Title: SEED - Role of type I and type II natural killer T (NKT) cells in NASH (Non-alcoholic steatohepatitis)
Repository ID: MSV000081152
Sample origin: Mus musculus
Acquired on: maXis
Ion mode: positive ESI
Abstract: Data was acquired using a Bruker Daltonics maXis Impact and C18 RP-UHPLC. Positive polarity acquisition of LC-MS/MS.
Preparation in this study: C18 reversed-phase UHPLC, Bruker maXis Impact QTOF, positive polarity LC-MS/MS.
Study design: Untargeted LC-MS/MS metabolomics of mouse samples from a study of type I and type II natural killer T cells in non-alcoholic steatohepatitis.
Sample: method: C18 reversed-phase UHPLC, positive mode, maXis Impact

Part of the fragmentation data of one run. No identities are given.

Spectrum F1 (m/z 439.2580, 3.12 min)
high (> 25 %): 110.0688 167.0893 195.0836
mid (5–25 %): 86.0947 120.0778 143.1149 196.0856 290.1558 308.1659 439.2577

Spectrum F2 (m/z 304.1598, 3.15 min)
high (> 25 %): 146.0570 159.0886 188.0667
mid (5–25 %): 72.0795 86.0944 130.0622 132.0776 132.0982 144.0779 170.0572

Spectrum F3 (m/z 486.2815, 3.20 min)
high (> 25 %): 215.1343
mid (5–25 %): 70.0641 86.0945 157.0938 157.1304 185.0879 185.1244 216.1374 302.1645
low (≤ 5 %): 284.1546

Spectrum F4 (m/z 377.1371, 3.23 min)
high (> 25 %): 243.0820 377.1376
mid (5–25 %): 120.0777 172.0831 200.0758 216.0718 244.0852
low (≤ 5 %): 86.0947 159.0893 359.1286

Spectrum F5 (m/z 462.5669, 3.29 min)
high (> 25 %): 110.0682 120.0776
mid (5–25 %): 86.0940 121.0810 175.1149 191.1135 197.1233 200.0979 215.1337 444.2824

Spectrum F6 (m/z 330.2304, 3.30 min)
high (> 25 %): 72.0796 86.0942 171.1453 173.1246
mid (5–25 %): 110.0679 120.0775 128.1038 132.0985 199.1378 231.1649

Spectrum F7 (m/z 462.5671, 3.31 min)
high (> 25 %): 120.0775
mid (5–25 %): 86.0942 110.0683 121.0809 175.1146 191.1135 195.0821 197.1228 200.0983 444.2816

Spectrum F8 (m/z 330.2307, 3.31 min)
high (> 25 %): 72.0794 86.0942 171.1450 173.1240
mid (5–25 %): 120.0772 132.0981 172.1475 185.1594 199.1385 231.1642

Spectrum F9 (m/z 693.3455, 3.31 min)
high (> 25 %): 101.0686 120.0777 191.1132 213.1167 219.1073 347.1636 693.3469
mid (5–25 %): 200.0990 444.2815 581.3380

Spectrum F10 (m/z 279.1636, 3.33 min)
high (> 25 %): 86.0942 92.0470 108.0414 120.0775 124.0835 156.0071 204.0381
mid (5–25 %): 122.0688 186.0285 213.1077

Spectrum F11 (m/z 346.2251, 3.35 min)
high (> 25 %): 86.0943 187.1396
mid (5–25 %): 74.0585 101.0683 120.0773 142.1188 143.1142 164.0670 186.1064 188.1418

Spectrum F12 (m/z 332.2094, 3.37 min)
high (> 25 %): 86.0942 173.1238
mid (5–25 %): 128.1035 174.1273
low (≤ 5 %): 72.0787 87.0537 87.0976 110.0679 120.0778 201.1182
